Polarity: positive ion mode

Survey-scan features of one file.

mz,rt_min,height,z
318.226,7.54,3.1e3,-
255.232,7.54,2.7e3,-
385.345,7.54,2.7e3,-
219.210,7.55,6.6e3,-
360.211,7.56,7.0e3,2
755.494,7.56,4.6e3,-
742.775,7.56,1.2e4,-
753.358,7.56,1.1e4,1
796.543,7.56,1.1e4,1
804.399,7.56,9.0e3,1
378.183,7.56,9.0e3,2
325.138,7.56,7.4e3,1
490.214,7.56,2.8e3,-
697.295,7.56,2.3e3,-
781.390,7.56,2.3e3,1
159.076,7.57,1.4e4,-
473.416,7.57,1.4e4,-
529.251,7.57,6.2e3,1
703.448,7.57,3.4e3,-
585.315,7.57,3.0e3,1
271.154,7.57,2.2e3,-
510.450,7.57,2.4e3,-
757.372,7.57,2.4e3,-
629.548,7.57,2.3e3,-
678.506,7.58,2.3e3,-
271.158,7.58,2.1e3,-
259.170,7.58,1.5e4,1
288.239,7.58,1.4e4,1
484.469,7.58,2.9e3,-
203.180,7.58,2.5e3,-
135.117,7.58,2.1e3,-
733.380,7.59,1.6e4,1
221.154,7.59,1.5e4,1
327.216,7.59,1.4e4,1
305.562,7.59,1.2e4,-
669.415,7.59,1.1e4,1
235.169,7.59,9.7e3,-
605.550,7.59,7.5e3,-
359.165,7.59,7.4e3,-
207.136,7.59,5.7e3,-
687.385,7.59,4.9e3,1
365.157,7.59,3.8e3,-
717.683,7.59,3.3e3,-
755.539,7.59,3.0e3,-
115.053,7.59,2.5e3,-
417.199,7.59,2.4e3,-
814.687,7.59,2.1e3,1
131.084,7.59,2.1e3,-
740.482,7.59,7.3e3,-
411.182,7.59,6.6e3,1
746.581,7.59,4.9e3,-
128.061,7.59,2.6e3,-
429.156,7.59,2.5e3,-
835.666,7.59,2.2e3,-
603.533,7.60,6.3e3,-
768.565,7.60,5.4e3,-
633.521,7.60,4.3e3,-
829.545,7.60,3.3e3,-
338.340,7.60,4.1e3,-
410.472,7.60,2.4e3,-
604.536,7.61,2.4e3,-
628.536,7.62,2.9e3,-
171.147,7.62,2.1e3,-
425.287,7.62,1.0e4,1
313.272,7.62,4.6e3,-
218.151,7.63,3.0e3,-
625.515,7.63,2.6e3,-
583.320,7.63,4.1e3,-
472.364,7.64,4.7e3,-
399.769,7.64,4.4e3,-
372.272,7.64,2.2e3,-
243.883,7.64,2.2e3,-
559.383,7.64,2.1e3,-
166.104,7.65,3.9e3,-
343.788,7.65,7.6e3,-
217.104,7.65,6.1e3,-
174.128,7.65,4.3e3,-
189.115,7.65,2.8e3,-
437.300,7.65,2.2e3,-
125.083,7.66,9.7e3,-
437.195,7.66,4.6e3,-
369.208,7.66,4.5e3,-
384.306,7.66,2.7e3,-
665.469,7.66,6.4e3,-
230.141,7.66,2.1e3,-
387.181,7.67,6.4e3,1
575.498,7.67,2.5e3,-
375.226,7.67,4.3e3,-
400.765,7.67,2.4e3,-
341.304,7.68,4.7e3,-
383.277,7.68,3.7e3,-
506.493,7.68,3.1e3,-
349.208,7.68,2.8e3,-
259.242,7.68,2.6e3,-
747.596,7.68,2.3e3,-
624.317,7.68,2.1e3,-
577.519,7.68,4.5e3,-
575.504,7.68,2.7e3,-
565.313,7.68,2.6e3,1
303.218,7.68,2.5e3,-
319.195,7.69,1.4e4,1
325.212,7.69,1.2e4,1
768.575,7.69,8.5e3,-
546.485,7.69,7.9e3,1
344.241,7.69,4.5e3,1
639.391,7.69,3.7e3,1
606.554,7.69,2.9e3,-
723.496,7.69,2.8e3,-
376.319,7.69,2.5e3,-
161.132,7.69,2.3e3,-
641.375,7.69,2.2e3,-
281.247,7.69,1.3e4,-
335.163,7.69,7.2e3,1
790.558,7.69,5.5e3,1
666.479,7.69,5.3e3,1
854.562,7.69,4.7e3,1
782.849,7.69,4.6e3,-
360.221,7.69,3.8e3,-
742.527,7.69,3.8e3,-
341.165,7.69,3.2e3,-
836.610,7.69,3.2e3,1
728.522,7.69,3.0e3,-
872.535,7.69,2.5e3,1
175.147,7.69,2.4e3,-
707.371,7.69,2.2e3,-
700.488,7.69,2.2e3,-
623.314,7.70,7.4e3,-
341.159,7.70,3.3e3,-
848.540,7.70,3.2e3,1
628.532,7.70,2.8e3,-
622.441,7.70,2.5e3,-
713.445,7.70,3.9e3,-
670.426,7.70,2.4e3,1
414.268,7.70,2.3e3,-
772.609,7.71,3.5e3,-
746.593,7.71,5.3e3,-
706.534,7.72,2.9e3,-
578.423,7.72,2.2e3,-
716.546,7.72,5.9e3,1
515.358,7.72,2.8e3,-
399.258,7.72,2.3e3,-
719.577,7.72,2.2e3,-
625.513,7.72,2.1e3,-
814.687,7.72,2.1e3,-
284.910,7.73,3.4e3,-
623.317,7.73,5.8e3,-
229.139,7.73,5.6e3,-
731.540,7.73,5.5e3,-
314.280,7.73,4.4e3,-
359.243,7.73,4.2e3,-
723.505,7.73,2.1e3,-
721.503,7.73,2.1e3,-
217.107,7.74,7.1e3,-
716.554,7.74,5.6e3,1
415.235,7.74,2.9e3,-
909.543,7.74,2.3e3,-
601.516,7.74,2.2e3,-
271.158,7.74,2.1e3,-
665.463,7.74,7.2e3,-
280.098,7.74,3.3e3,-
220.026,7.74,2.5e3,-
672.521,7.75,6.7e3,1
709.492,7.76,3.8e3,-
516.383,7.76,3.4e3,-
677.476,7.76,2.4e3,-
629.552,7.76,2.3e3,-
190.107,7.78,2.6e3,-
708.489,7.78,1.0e4,-
628.502,7.78,9.2e3,-
280.095,7.78,3.4e3,-
633.454,7.78,2.6e3,-
719.419,7.79,3.4e3,-
230.141,7.79,2.6e3,-
217.107,7.79,7.1e3,-
281.212,7.79,3.5e3,-
210.127,7.80,1.1e4,1
362.238,7.80,2.9e3,-
584.473,7.80,9.1e3,1
589.423,7.80,3.4e3,1
836.617,7.80,2.6e3,-
534.391,7.80,2.5e3,-
665.465,7.81,6.8e3,-
361.234,7.82,1.4e4,-
331.262,7.82,6.5e3,-
375.225,7.82,3.5e3,-
540.444,7.82,1.0e4,1
545.402,7.82,4.1e3,-
362.242,7.82,3.0e3,-
721.404,7.82,2.1e3,-
339.287,7.83,9.2e3,-
265.253,7.83,4.4e3,-
337.104,7.83,3.8e3,-
379.282,7.83,3.6e3,-
230.138,7.83,2.6e3,-
357.298,7.83,4.2e3,-
220.023,7.83,3.0e3,-
750.535,7.83,2.6e3,-
438.506,7.84,3.8e3,1
866.513,7.84,2.3e3,-
301.182,7.84,2.1e3,-
